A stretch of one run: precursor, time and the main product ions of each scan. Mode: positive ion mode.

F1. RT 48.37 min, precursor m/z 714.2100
266.9848 3
355.0807 56
355.9444 2
371.0689 100
371.7166 4
373.0779 5
447.1968 2
507.1644 4
531.5662 3
573.4776 4
579.1277 2
609.1002 3
651.3029 2
655.5134 15
668.9458 3
696.4333 7

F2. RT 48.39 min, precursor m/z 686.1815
135.1658 3
149.0458 3
223.0634 17
225.0435 10
267.0026 3
281.0511 13
285.0099 26
299.0621 22
341.0092 4
341.8499 2
355.0703 100
357.0696 3
359.0290 8
371.1023 4
429.0893 4
640.2369 2

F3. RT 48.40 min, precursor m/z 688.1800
266.9910 2
355.0688 39
356.0852 20
357.0766 49
371.0969 75
372.1412 42
373.1415 100
375.0432 5
431.1701 3
547.5172 41
669.7849 2
670.6036 5
671.3340 5

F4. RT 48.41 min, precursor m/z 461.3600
97.1220 3
141.0784 64
148.9816 15
155.1390 51
167.1865 2
170.0472 2
171.1799 3
289.1185 96
303.1027 100
307.2405 28
321.3070 18
322.0306 2
357.1921 2
405.4750 3
443.4206 5
445.1360 47

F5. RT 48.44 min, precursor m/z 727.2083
184.0636 15
297.0358 3
336.4057 4
339.3047 3
398.7014 2
409.3171 3
451.5370 3
494.7178 2
505.3273 2
520.4788 3
542.4833 2
543.4708 14
544.5783 9
545.5896 4
546.6602 2
563.8224 3
587.5214 4
605.6575 2
607.6395 6
624.2746 2
626.4379 2
629.6889 36
663.6774 4
664.6499 6
666.5137 2
667.5028 100
668.5909 55
669.6821 5
681.6295 16
682.5172 48
683.4973 3
684.3020 2
691.6016 4
708.6652 3
709.6888 15
710.3600 2

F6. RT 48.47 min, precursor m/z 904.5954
184.0877 18
465.4568 14
468.4831 20
474.3512 23
511.4801 16
526.3461 15
529.3091 16
563.1120 21
565.5256 30
599.7156 100
609.3670 32
643.2626 36
644.6475 63
648.3857 17
651.6135 15
659.6239 20
667.6101 20
671.1589 16
683.3394 22
713.4047 17
714.5560 15
732.7462 18
734.5145 22
809.8501 23
813.7288 17
814.5631 16
817.6801 37
819.6431 80
841.7085 20
844.6125 49
845.6224 46
846.6732 39
854.6445 27
859.7053 39
886.7618 99
887.7483 97

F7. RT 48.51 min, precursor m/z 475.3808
83.1084 10
85.1064 33
97.1262 3
99.0866 43
113.0580 23
141.0573 67
148.9486 15
155.0988 47
167.0189 4
169.1298 39
211.0963 2
279.1210 2
289.0572 100
303.0817 60
307.2110 53
316.2496 7
317.1913 59
321.1708 30
335.2746 46
339.3373 11
363.3438 3
401.1875 3
412.2891 4
417.3735 4
419.3150 14
429.2110 2
430.2907 6
456.6622 2
457.4969 15
458.5021 3

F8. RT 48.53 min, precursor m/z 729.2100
184.0321 100
184.9172 7
449.9471 3
487.3408 2
490.2865 3
496.4624 2
564.1308 3
587.5693 2
588.5803 9
599.4902 3
630.6613 10
631.6841 6
650.5321 3
665.6337 2
666.4885 2
668.5453 2
669.6189 13
673.5322 2
710.6809 8
711.6060 12
712.8169 3

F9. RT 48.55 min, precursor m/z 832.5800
184.0456 100
185.0374 22
186.0631 5
355.0814 9
647.5912 10
745.6741 2
814.6683 2

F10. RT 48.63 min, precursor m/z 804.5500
184.0039 100
355.0872 2
429.1223 2
444.2502 3
445.1568 2
503.1473 6
605.6827 2
619.6351 6
621.5231 2
663.6277 3
741.1895 4
744.5179 13
745.4921 10
785.8553 2
786.7095 8

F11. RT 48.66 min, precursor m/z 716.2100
184.1006 25
223.0887 6
355.0989 51
356.1223 31
357.0744 54
358.1692 4
371.0685 100
372.0378 45
373.1117 95
374.1724 9
376.4543 3
408.4509 2
445.0830 4
480.3339 3
484.4500 3
514.3137 2
532.3781 2
548.3854 3
575.7043 10
609.1856 4
618.6823 4
637.1162 3
656.4567 12
671.1292 4
698.0034 8
698.6724 13
699.5792 3

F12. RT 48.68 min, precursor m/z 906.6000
225.0926 6
281.1031 14
283.7680 6
286.9374 33
341.0341 25
355.1292 44
429.1079 100
430.1553 9
576.8595 6
578.0734 6
600.9656 9
601.6105 33
609.6094 6
627.6095 12
636.9756 8
646.5630 11
647.6123 10
649.5250 6
651.6305 7
667.4751 9
681.3826 7
712.5920 7
721.7710 9
776.6191 11
807.3151 8
819.4969 25
821.7595 14
823.6970 6
825.5219 19
843.6484 11
846.8094 11
848.7703 28
861.7830 8
870.7438 7
888.7373 62
889.6174 28

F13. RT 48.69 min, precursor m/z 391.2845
71.0968 12
113.1287 35
148.9853 100
167.0284 23
261.1293 18
278.0925 2
279.1480 92
346.0836 2
373.4121 7

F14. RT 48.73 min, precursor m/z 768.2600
184.0557 29
198.8979 3
403.4209 3
404.3617 4
405.3326 6
508.4452 3
550.5608 3
551.5456 100
571.5753 3
578.9050 4
582.6245 4
613.7661 3
625.6798 5
626.5696 8
627.6446 39
632.6678 3
643.5721 7
644.6646 6
650.6125 3
651.8251 3
656.4219 3
667.5189 3
669.6633 10
670.4967 13
687.6576 7
689.8090 4
704.6805 5
705.6750 6
707.4390 5
708.5942 30
709.5735 53
722.6378 6
723.6051 8
749.5687 9
750.6222 53
751.6570 4

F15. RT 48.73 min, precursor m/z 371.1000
116.9683 14
159.0152 3
192.8977 2
195.0362 100
268.9503 8
285.0100 14
310.9973 9
329.0081 10
353.0440 5
355.0703 16

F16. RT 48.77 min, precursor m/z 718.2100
184.1012 100
185.1624 5
355.0808 16
356.1389 5
357.0843 19
358.1546 5
359.0927 5
367.3822 3
371.0186 11
372.1655 11
373.0253 41
374.1120 32
375.1723 8
417.2876 3
431.2041 8
438.1960 3
442.3812 5
447.1929 4
504.3669 4
533.6157 4
556.6462 5
575.2952 3
613.8336 3
620.5876 6
655.2034 12
657.7610 3
658.4183 3
659.7876 6
669.1393 3
670.6324 3
673.5204 8
683.2957 5
684.9915 4
686.6407 3
700.4695 42
701.4980 7

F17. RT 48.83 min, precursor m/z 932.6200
286.9392 22
287.9877 3
341.3863 3
627.5759 100
628.3011 4
887.7006 2
914.6793 3

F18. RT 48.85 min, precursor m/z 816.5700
183.9755 3
233.1475 3
477.4487 2
546.4489 11
549.1802 5
565.3097 3
579.2382 2
599.5974 5
608.9734 5
627.7013 3
629.6803 13
630.6732 8
631.6116 100
632.3466 5
644.6086 5
647.5850 14
654.6433 3
662.2729 2
675.6121 5
686.5566 3
693.5536 4
717.4397 2
735.7534 2
756.6902 8
757.6416 8
758.7286 11
764.3418 2
770.7668 2
771.7885 3
772.5416 3
780.6812 5
781.7334 3
795.2014 2
797.9624 7
798.7388 20
799.6412 13

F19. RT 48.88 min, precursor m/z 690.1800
151.9776 2
184.0732 100
185.0764 5
188.9306 2
223.0638 9
224.0634 4
225.0595 10
226.0435 2
227.0468 3
281.0506 4
282.0515 4
283.0482 8
284.0470 2
286.0097 3
287.0082 8
299.0600 7
300.0614 5
301.0592 9
355.0699 11
356.0716 6
357.0679 29
358.0677 8
359.0648 10
431.0875 3
432.0801 3
433.0825 3
502.9431 2
530.2700 2
651.5200 2
668.8256 3

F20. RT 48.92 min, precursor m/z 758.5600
184.0460 100
185.0099 27
186.0809 11
281.0606 11
355.0609 2
429.1590 10
503.1964 12
653.2263 3
740.7500 4

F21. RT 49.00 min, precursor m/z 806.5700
184.0246 100
184.9867 3
221.9643 3
389.3255 10
418.3336 12
621.5503 3
719.6482 4
743.5266 3
788.6477 12
789.6044 2

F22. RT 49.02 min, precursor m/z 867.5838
184.0951 12
479.3848 13
491.3262 10
493.1104 11
565.3320 14
587.5577 13
603.5764 15
604.6433 25
605.5891 11
607.5759 37
610.8661 11
613.4413 10
623.6746 31
625.6016 10
647.2126 10
652.6631 29
682.7288 72
718.7944 9
726.7268 10
737.4945 10
767.6047 12
778.6809 10
782.6428 14
786.0953 14
793.5223 15
804.2228 100
807.3380 28
808.4733 11
809.6439 33
819.4510 14
822.0057 11
831.7926 18
833.7903 13
835.6367 15
849.5438 71
850.4130 20

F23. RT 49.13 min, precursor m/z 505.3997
123.0604 7
137.1597 6
183.2058 7
193.2212 6
205.1022 6
221.1866 7
223.1156 6
251.2879 6
281.1756 10
282.0952 11
283.3117 7
311.1631 9
319.1872 11
343.2919 10
405.3889 6
415.1914 8
416.2122 8
417.1433 19
419.3800 7
426.3335 9
431.2431 27
432.1143 9
442.3633 9
443.3442 11
445.5355 11
447.2277 12
450.3328 11
460.4358 100
462.4139 6
463.2821 9
469.3699 10
486.6809 7
487.5321 83
488.4488 26
489.1376 10
496.8689 7

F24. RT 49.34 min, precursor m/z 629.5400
145.1212 3
159.1594 3
161.0914 3
163.0940 4
173.1384 3
177.1924 3
187.1131 3
189.1631 2
195.1634 3
201.1076 2
203.2186 5
204.1770 3
267.2015 6
269.2599 7
270.2437 4
271.2332 7
289.1852 8
327.2585 3
341.2620 67
342.2773 100
343.2628 58
344.1789 5
345.2907 29
356.9900 3
358.0386 2
371.0261 4
372.0937 13
373.0941 16
374.0673 14
446.1927 5
447.1511 7
448.1045 7
522.1671 3
555.5958 5
611.5156 9
612.5628 4

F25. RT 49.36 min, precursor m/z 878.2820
223.0614 2
266.9131 8
280.9871 21
297.0808 5
341.0425 13
355.0114 100
355.8157 5
371.0663 27
429.0555 23
445.0529 27
503.1396 25
519.1328 8
577.0171 14
593.0341 3
791.5924 2
799.1676 3
813.8116 3
815.1652 49
819.5299 4
859.7548 2

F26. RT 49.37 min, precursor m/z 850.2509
267.0095 4
281.0172 12
297.1125 2
341.0822 6
355.0890 64
371.1096 19
389.2410 2
429.1050 16
445.2124 24
463.1003 2
503.0816 19
519.2769 6
577.1949 14
593.2256 3
799.2322 3
813.2955 3
814.3804 13
815.2080 100
816.1099 2

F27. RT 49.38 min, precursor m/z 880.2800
250.8733 7
267.1383 6
269.1031 4
281.1223 21
282.1216 10
283.0547 20
297.1346 4
341.0549 11
342.0289 9
343.0236 7
355.0834 100
356.0910 44
357.1006 69
371.1636 26
372.0867 16
373.1580 11
429.1634 19
430.1420 12
431.1216 19
445.2255 21
446.2167 17
447.1851 20
503.1996 19
504.1249 12
505.1477 30
519.2058 8
520.1541 5
521.2511 8
577.3239 5
578.1367 5
579.2357 12
595.2875 5
793.5978 16
817.2214 83
820.4517 8
862.6508 8

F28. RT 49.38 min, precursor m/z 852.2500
266.9344 2
281.1017 6
282.0816 3
283.0708 4
340.9752 4
355.0549 28
356.0542 16
357.0672 20
371.0980 9
372.1615 4
373.0769 5
429.1879 6
430.1415 3
431.0623 8
445.1548 7
446.2295 4
447.1301 8
503.2019 5
504.1301 4
505.1526 9
520.2814 2
521.1154 3
577.0687 3
578.1158 4
579.1484 7
793.4583 6
816.0023 11
817.1750 100

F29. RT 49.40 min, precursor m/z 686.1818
149.0450 4
223.0635 53
225.0429 18
266.9984 3
281.0513 35
285.0098 20
297.0827 6
299.0619 50
341.0178 7
355.0699 100
359.0287 13
371.1012 4
429.0890 16

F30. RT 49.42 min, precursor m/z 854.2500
184.0458 3
281.0641 2
282.0518 4
283.0154 4
341.1417 2
342.0340 3
345.1109 2
355.0746 12
356.1133 10
357.0157 21
358.0059 12
359.0186 7
371.1505 4
372.2797 3
373.0965 9
374.1743 3
375.1006 3
431.1685 5
432.1432 3
433.0865 2
446.2375 4
447.1228 7
448.1514 5
449.1588 3
505.1642 9
506.1740 5
507.1562 3
521.0631 3
579.1609 4
580.1970 3
581.2062 6
794.5878 4
817.6051 5
819.1516 100
820.3123 2
836.4983 2

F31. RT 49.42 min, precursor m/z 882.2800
268.1126 8
268.9785 10
281.1055 17
282.1078 12
283.0585 17
341.1345 11
343.0500 8
355.1797 30
356.1441 33
357.1562 93
358.0659 24
359.0801 16
371.1800 9
372.1479 16
373.1375 22
374.0975 8
375.2368 9
430.1087 8
431.1683 18
432.1616 13
445.0254 7
447.1586 23
448.1959 9
449.2267 17
504.1267 8
505.2470 14
506.1822 9
507.0945 10
520.9950 6
579.5104 6
580.3342 9
581.2354 10
794.5867 15
795.6888 17
818.0520 24
819.2238 100

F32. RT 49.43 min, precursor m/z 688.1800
91.0569 5
123.1207 4
149.0446 10
184.0728 23
207.0323 6
209.0117 7
219.2658 4
223.0637 91
224.0638 24
225.0436 85
226.0435 22
227.0384 26
266.9984 8
268.0007 6
281.0515 77
282.0523 26
283.0484 51
285.0099 73
286.0101 24
287.0066 43
299.0620 100
300.0631 42
301.0591 66
341.0166 6
342.0180 5
343.0178 13
355.0697 64
356.0707 50
357.0677 83
359.0291 23
360.0283 8
361.0269 31
383.4379 4
431.0869 9
472.1546 4
638.7653 5

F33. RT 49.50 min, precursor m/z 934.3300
286.9807 76
289.0077 10
311.2007 9
368.2547 3
400.4693 6
519.2657 4
528.1467 8
594.1543 4
626.4014 18
628.3789 4
629.5990 100
630.5709 14
649.4052 7
652.7114 4
661.7087 11
670.7010 5
673.6051 11
674.6304 37
703.7009 4
704.6683 10
715.8179 6
726.6106 14
728.4812 8
750.2335 3
761.1893 14
829.4312 6
836.2710 6
849.0549 14
872.4066 22
874.8315 17
888.6913 4
889.9034 9
899.7731 6
904.1536 10
915.4987 9
916.6869 42

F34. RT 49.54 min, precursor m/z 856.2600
183.9827 39
357.0729 27
358.1498 16
359.1281 14
769.5137 36
820.4227 26
821.2385 100

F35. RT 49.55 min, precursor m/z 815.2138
184.0913 6
207.1294 3
281.1190 6
341.2088 2
355.1199 11
429.0969 2
503.2673 5
544.4101 32
545.4245 15
560.6030 2
575.4531 3
608.5908 5
627.6930 6
628.6840 18
629.5963 63
630.6161 75
642.7565 3
673.6051 80
674.6049 100
716.6490 2
717.7550 3
755.4376 19
756.7394 12
757.8303 2
768.5322 2
779.6842 2
782.7200 8
783.6487 8
796.7676 5
797.6857 8

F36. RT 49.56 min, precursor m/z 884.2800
270.0637 9
281.2220 11
283.0818 14
284.0214 11
344.9525 9
355.1052 17
356.1887 15
357.0798 81
358.1598 60
359.0527 46
361.1732 9
372.2159 14
373.1844 27
374.1651 17
375.1585 15
430.4687 8
431.2069 15
432.1735 14
433.1483 16
447.2841 15
448.2864 17
449.2143 17
505.2047 13
506.2091 11
507.2151 24
508.2513 13
523.2261 11
581.2363 15
582.1895 10
583.2725 8
597.2463 11
796.5410 8
802.9015 15
820.2899 25
821.2317 100
866.5996 11

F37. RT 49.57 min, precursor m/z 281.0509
83.0995 2
104.9502 4
109.1105 4
123.0779 3
125.0437 8
137.1440 3
147.1626 3
160.8525 3
165.1031 2
177.0882 3
179.1748 3
179.9273 3
183.0577 2
193.2378 8
197.2401 8
199.2408 6
207.1008 2
209.2597 3
211.1247 5
221.1806 61
222.0926 2
223.1372 6
225.2318 3
235.2234 14
236.1621 4
237.1470 4
238.1801 3
239.2721 2
240.0832 3
245.2296 25
253.1396 15
262.1946 3
263.2027 100
264.1362 21
265.0146 12
267.0893 3

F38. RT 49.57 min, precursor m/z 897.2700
91.1097 5
98.8697 6
147.0721 6
149.0448 15
184.0732 100
225.0417 14
265.0107 7
281.0507 12
325.2183 6
474.7893 5
601.7263 8
610.5546 6
673.4663 6
705.4625 6
740.8176 7

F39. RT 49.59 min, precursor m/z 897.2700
184.0271 18
252.0148 16
286.1116 15
355.0840 24
356.2637 25
371.1486 21
373.0804 16
429.2025 25
475.9210 19
478.3235 21
520.5687 26
581.6206 16
598.8989 19
612.4636 18
614.5715 39
637.0409 24
637.6792 26
652.7418 22
653.6548 26
675.0640 34
711.7145 18
712.7142 18
748.9169 18
802.1250 33
809.6759 39
810.5199 20
812.7504 18
819.3698 27
836.3857 15
837.6042 60
838.7661 16
850.4277 17
861.7733 21
878.7721 49
879.7156 87
881.2208 100

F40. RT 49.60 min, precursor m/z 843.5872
92.8967 3
98.8614 4
98.9493 4
99.0182 4
104.1074 7
112.1363 4
131.9164 4
152.1422 4
184.0732 100
185.0769 19
186.0778 10
186.1857 5
193.0368 14
198.1026 4
198.9745 12
200.0112 4
221.0703 11
275.1046 4
281.0466 7
285.2936 4
291.2800 4
295.9410 4
305.9810 16
306.8975 5
446.4789 4
484.0837 4
486.1575 5
517.3709 4
545.2932 4
557.8972 5
641.6121 4
652.3838 4

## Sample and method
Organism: Mus musculus
Acquired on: LTQ Orbitrap Velos
Study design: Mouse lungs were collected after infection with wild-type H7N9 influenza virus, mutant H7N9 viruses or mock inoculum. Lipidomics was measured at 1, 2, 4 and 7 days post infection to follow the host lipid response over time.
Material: lung
Method: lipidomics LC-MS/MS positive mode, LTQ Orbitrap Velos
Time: 4 days
Data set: Mouse lung lipidome response to a wild type infectious clone of H7N9 Influenza virus and mutants
Keywords: omics, lipidomics, H7N9
Repository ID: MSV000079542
